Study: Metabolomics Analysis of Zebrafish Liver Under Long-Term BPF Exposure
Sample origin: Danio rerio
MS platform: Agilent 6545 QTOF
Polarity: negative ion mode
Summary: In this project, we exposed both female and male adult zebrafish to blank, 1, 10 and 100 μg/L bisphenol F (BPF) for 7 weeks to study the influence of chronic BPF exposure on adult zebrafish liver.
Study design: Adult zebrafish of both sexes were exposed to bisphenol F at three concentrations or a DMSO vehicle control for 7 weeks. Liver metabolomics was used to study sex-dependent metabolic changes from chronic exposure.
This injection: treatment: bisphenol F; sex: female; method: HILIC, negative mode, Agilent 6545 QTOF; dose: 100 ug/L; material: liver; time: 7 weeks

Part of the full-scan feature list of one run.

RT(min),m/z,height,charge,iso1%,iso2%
6.69,613.2,1.7e3,1,22,-
6.69,152.5,7.5e2,-,-,-
6.74,146.0,5.8e4,1,4,1
6.74,102.1,2.6e3,-,-,-
6.74,128.0,1.5e3,-,-,-
6.76,293.1,8.3e2,-,-,-
6.76,969.2,4.8e2,-,-,-
6.78,662.1,9.2e3,1,20,-
6.78,540.1,2.2e3,1,18,-
6.78,809.2,6.6e2,-,-,-
6.81,488.2,3.2e3,1,21,-
6.81,225.1,1.4e3,-,-,-
6.82,214.1,4.0e3,1,8,-
6.82,161.0,3.1e3,-,-,-
6.82,179.1,1.1e3,-,-,-
6.82,766.1,7.3e2,-,-,-
6.82,321.1,5.0e2,-,-,-
6.82,89.0,4.4e2,-,-,-
6.84,131.1,2.4e3,-,-,-
6.84,341.1,1.3e3,-,-,-
6.84,382.6,7.0e2,-,-,-
6.84,556.2,5.4e2,-,-,-
6.86,145.0,6.9e2,-,-,-
6.86,516.2,5.4e2,-,-,-
6.86,101.0,5.2e2,-,-,-
6.86,339.9,4.9e2,-,-,-
6.87,221.1,5.4e2,-,-,-
6.87,204.1,4.7e2,-,-,-
6.89,474.1,2.2e3,-,-,-
6.89,307.1,5.5e2,-,-,-
6.91,174.0,3.6e3,-,-,-
6.91,231.1,4.6e2,-,-,-
6.96,132.0,3.1e4,1,4,1
6.96,88.0,1.6e3,-,-,-
6.97,168.0,9.1e2,-,-,-
6.97,115.0,4.8e2,-,-,-
6.99,244.1,2.0e4,1,6,-
6.99,182.1,5.1e3,-,-,-
6.99,79.0,3.3e3,-,-,-
6.99,96.0,1.9e3,-,-,-
6.99,548.2,6.8e2,-,-,-
7.01,97.0,1.9e4,-,-,-
7.01,228.1,2.2e3,-,-,-
7.01,123.0,1.6e3,-,-,-
7.01,167.0,1.1e3,-,-,-
7.01,168.0,9.3e2,-,-,-
7.01,103.0,7.4e2,-,-,-
7.01,124.0,7.2e2,-,-,-
7.01,280.0,6.3e2,-,-,-
7.01,427.1,5.1e2,-,-,-
7.01,118.1,4.4e2,-,-,-
7.06,117.0,5.1e3,-,-,-
7.07,154.1,1.8e3,-,-,-
7.09,179.1,8.0e2,-,-,-
7.11,209.0,6.7e2,-,-,-
7.11,269.1,5.3e2,-,-,-
7.12,171.0,5.2e3,-,-,-
7.12,283.3,4.6e2,-,-,-
7.14,134.0,6.4e2,-,-,-
7.16,495.0,5.7e2,-,-,-
7.16,229.0,5.0e2,-,-,-
7.17,323.0,5.3e3,1,11,-
7.17,147.0,3.2e3,-,-,-
7.19,558.1,6.1e3,1,15,-
7.22,145.0,1.1e4,1,5,-
7.22,101.0,2.5e3,-,-,-
7.24,171.0,1.6e3,-,-,-
7.24,189.1,7.6e2,-,-,-
7.26,169.0,5.3e2,-,-,-
7.27,487.1,6.5e2,-,-,-
7.32,606.1,2.7e4,1,13,3
7.32,190.0,1.5e3,-,-,-
7.34,172.0,1.0e3,-,-,-
7.36,210.0,1.4e3,-,-,-
7.36,695.1,6.0e2,-,-,-
7.37,347.0,3.6e4,1,9,2
7.39,851.2,6.0e2,-,-,-
7.41,426.0,1.1e4,1,10,3
7.42,161.0,2.5e3,-,-,-
7.42,91.0,1.7e3,-,-,-
7.44,503.2,7.0e3,1,17,4
7.44,341.1,3.3e3,1,15,-
7.44,445.0,6.1e2,-,-,-
7.44,425.1,6.0e2,-,-,-
7.44,613.1,4.6e2,-,-,-
7.45,443.1,7.3e2,-,-,-
7.49,601.1,7.6e2,-,-,-
7.50,140.0,9.2e2,-,-,-
7.50,229.0,4.3e2,-,-,-
7.52,97.0,1.1e4,-,-,-
7.54,79.0,3.2e3,-,-,-
7.54,292.9,1.3e3,-,-,-
7.55,71.0,6.8e2,-,-,-
7.57,133.0,7.8e4,1,3,-
7.57,194.9,1.5e3,-,-,-
7.57,196.9,7.7e2,-,-,-
7.57,89.0,6.3e2,-,-,-
7.59,115.0,3.9e3,-,-,-
7.59,231.0,8.7e2,-,-,-
7.60,196.0,9.9e2,-,-,-
